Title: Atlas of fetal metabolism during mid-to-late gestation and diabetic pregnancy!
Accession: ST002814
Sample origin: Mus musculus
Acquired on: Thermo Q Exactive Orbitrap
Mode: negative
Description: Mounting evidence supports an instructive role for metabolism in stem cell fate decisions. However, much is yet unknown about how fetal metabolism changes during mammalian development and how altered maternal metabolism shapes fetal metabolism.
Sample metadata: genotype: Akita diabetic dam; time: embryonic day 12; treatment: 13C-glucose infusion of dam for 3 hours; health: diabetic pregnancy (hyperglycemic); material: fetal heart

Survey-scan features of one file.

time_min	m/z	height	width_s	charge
4.50	142.086	1.8e4	70	-
4.50	141.018	1.8e4	28	-
4.50	215.103	1.6e4	16	-
4.55	207.076	1.5e5	22	-
4.55	89.045	1.1e5	13	-
4.55	270.101	1.1e5	25	-
4.55	182.937	1.1e5	48	-
4.55	219.076	5.4e4	22	-
4.55	184.967	5.4e4	60	-
4.55	210.043	5.2e4	25	-
4.55	166.029	4.2e4	168	-
4.55	118.049	4.1e4	51	-
4.55	268.945	4.1e4	13	-
4.55	166.060	3.9e4	144	-
4.55	306.067	3.3e4	19	-
4.55	78.994	3.1e4	16	-
4.55	310.129	2.8e4	132	-
4.55	248.057	2.6e4	16	-
4.55	131.083	2.5e4	31	-
4.55	409.113	2.3e4	38	-
4.55	170.045	2.2e4	38	-
4.55	166.025	2.1e4	35	-
4.55	122.071	2.0e4	22	-
4.55	286.090	1.9e4	28	-
4.55	245.102	1.7e4	22	-
4.61	103.013	2.2e5	28	-
4.61	116.034	1.8e5	60	-
4.61	160.096	1.2e5	35	-
4.61	348.090	7.0e4	22	-
4.61	144.974	6.9e4	60	-
4.61	197.021	6.9e4	35	-
4.61	130.104	5.4e4	31	-
4.61	130.081	4.8e4	22	-
4.61	142.995	2.8e4	35	-
4.61	325.966	2.7e4	16	-
4.61	363.090	2.4e4	25	-
4.61	134.972	2.3e4	113	-
4.61	220.118	2.0e4	35	-
4.61	240.142	1.7e4	16	-
4.61	214.070	1.6e4	44	-
4.66	161.044	2.4e5	38	1
4.66	89.015	1.5e5	35	-
4.66	264.108	1.0e5	35	-
4.66	158.117	9.9e4	35	-
4.66	184.097	4.3e4	38	-
4.66	173.983	3.9e4	22	-
4.66	306.057	3.8e4	47	-
4.66	308.072	2.7e4	31	-
4.66	223.010	2.7e4	16	-
4.66	137.026	2.1e4	211	-
4.66	130.093	2.0e4	25	-
4.66	99.005	1.9e4	63	-
4.66	247.002	1.7e4	16	-
4.66	149.059	1.1e4	25	-
4.71	119.034	2.2e5	57	-
4.71	130.102	7.4e4	31	-
4.71	196.072	3.6e4	31	-
4.71	182.974	3.0e4	51	-
4.71	291.040	2.1e4	28	-
4.76	236.979	7.6e4	22	-
4.76	130.081	4.3e4	35	-
4.76	213.012	3.9e4	28	-
4.76	231.098	2.8e4	32	-
4.76	130.125	2.4e4	31	-
4.76	182.944	2.2e4	13	-
4.82	152.009	2.5e5	25	-
4.82	280.078	1.8e5	22	1
4.82	202.107	1.8e5	47	-
4.82	220.092	1.4e5	28	1
4.82	251.031	1.1e5	28	-
4.82	328.099	7.4e4	13	-
4.82	300.119	6.2e4	25	-
4.82	283.088	4.8e4	22	-
4.82	339.926	4.7e4	22	-
4.82	130.070	4.6e4	25	-
4.82	444.197	4.3e4	41	-
4.82	275.071	2.5e4	16	-
4.82	162.939	2.5e4	19	-
4.82	357.937	2.4e4	22	-
4.82	208.072	2.4e4	28	-
4.82	358.053	2.4e4	16	-
4.82	148.969	2.1e4	16	-
4.82	179.957	2.0e4	19	-
4.82	145.969	1.8e4	16	-
4.82	239.051	1.7e4	16	-
4.82	355.186	1.7e4	22	-
4.82	182.949	1.7e4	16	-
4.82	125.899	1.3e4	25	-
4.82	449.177	1.3e4	16	-
4.87	176.055	1.6e5	32	1
4.87	179.066	1.1e5	22	-
4.87	101.979	6.9e4	28	-
4.87	136.006	6.0e4	32	-
4.87	151.025	4.9e4	22	-
4.87	123.987	3.7e4	25	-
4.87	373.091	3.0e4	25	-
4.87	134.081	2.2e4	22	-
4.87	200.002	2.0e4	73	-
4.87	129.999	1.8e4	95	-
4.87	236.051	1.6e4	16	-
4.87	146.984	1.6e4	28	-
4.87	379.111	1.4e4	13	-
4.87	187.084	1.4e4	13	-
4.87	180.029	1.2e4	22	-
4.92	239.987	4.0e4	32	-
4.92	316.116	3.4e4	42	-
4.92	100.051	2.7e4	35	-
4.92	341.119	2.6e4	25	-
4.92	339.122	2.1e4	32	-
4.92	311.109	1.8e4	19	-
4.92	156.029	1.4e4	19	-
4.98	201.112	2.0e5	44	1
4.98	112.014	1.6e5	25	-
4.98	131.008	9.6e4	29	-
4.98	310.096	8.1e4	35	1
4.98	267.073	6.8e4	32	-
4.98	296.073	5.0e4	29	-
4.98	250.067	4.7e4	22	-
4.98	283.132	4.2e4	38	-
4.98	435.097	2.8e4	79	-
4.98	215.986	2.7e4	19	-
4.98	184.951	2.2e4	48	-
4.98	236.952	2.0e4	32	-
4.98	162.076	1.8e4	26	-
4.98	266.124	1.6e4	22	-
4.98	154.013	1.5e4	35	-
4.98	476.169	1.5e4	35	-
5.03	187.071	2.0e5	29	1
5.03	150.038	6.9e4	25	-
5.03	278.124	5.3e4	35	1
5.03	188.035	4.1e4	22	-
5.03	253.049	4.1e4	32	-
5.03	223.992	3.0e4	19	-
5.03	94.991	2.0e4	54	-
5.03	132.102	1.6e4	22	-
5.03	237.949	1.6e4	22	-
5.03	180.001	1.5e4	13	-
5.03	248.113	1.5e4	19	-
5.03	245.139	1.5e4	38	-
5.03	162.018	1.4e4	42	-
5.03	222.026	1.2e4	22	-
5.08	390.133	1.8e5	35	1
5.08	235.953	1.8e5	38	-
5.08	126.018	1.6e5	26	-
5.08	231.022	9.5e4	19	1
5.08	320.161	8.8e4	16	-
5.08	317.100	7.6e4	32	-
5.08	209.040	7.1e4	19	-
5.08	288.059	5.9e4	19	-
5.08	266.062	4.5e4	19	-
5.08	233.066	2.4e4	22	-
5.08	165.029	2.2e4	25	-
5.08	284.144	2.2e4	29	-
5.08	229.007	1.9e4	13	-
5.08	182.976	1.9e4	41	-
5.08	272.018	1.6e4	16	-
5.08	148.023	1.5e4	16	-
5.08	185.056	1.5e4	22	-
5.08	146.049	1.4e4	13	-
5.08	185.092	1.3e4	13	-
5.08	240.046	1.2e4	32	-
5.08	82.028	1.2e4	16	-
5.08	182.020	1.2e4	22	-
5.13	225.064	1.7e5	19	1
5.13	95.024	1.6e5	29	-
5.13	414.169	1.2e5	22	1
5.13	274.080	4.3e4	45	-
5.13	182.012	4.1e4	26	-
5.13	357.133	4.1e4	19	-
5.13	265.056	3.3e4	16	-
5.13	166.031	3.2e4	66	-
5.13	283.077	2.9e4	13	-
5.13	322.008	2.4e4	16	-
5.13	104.034	2.3e4	22	-
5.13	200.073	2.3e4	41	-
5.13	436.151	2.2e4	13	-
5.13	241.038	2.2e4	16	-
5.13	313.930	2.0e4	32	-
5.13	108.011	1.8e4	16	-
5.13	203.091	1.8e4	38	-
5.13	127.050	1.6e4	51	-
5.13	312.979	1.5e4	16	-
5.13	240.087	1.1e4	19	-
5.19	254.015	1.5e5	19	-
5.19	195.043	7.4e4	22	-
5.19	74.023	7.0e4	26	-
5.19	137.023	6.2e4	32	-
5.19	136.039	5.1e4	29	-
5.19	168.026	4.8e4	19	-
5.19	320.010	4.7e4	16	-
5.19	199.096	3.9e4	51	-
5.19	179.020	2.6e4	13	-
5.19	236.004	2.3e4	35	-
5.19	113.023	2.1e4	51	-
5.19	134.027	2.0e4	13	-
5.19	154.049	1.9e4	26	-
5.19	116.049	1.9e4	16	-
5.19	171.040	1.6e4	19	-
5.19	290.029	1.3e4	19	-
5.24	126.904	2.2e5	19	-
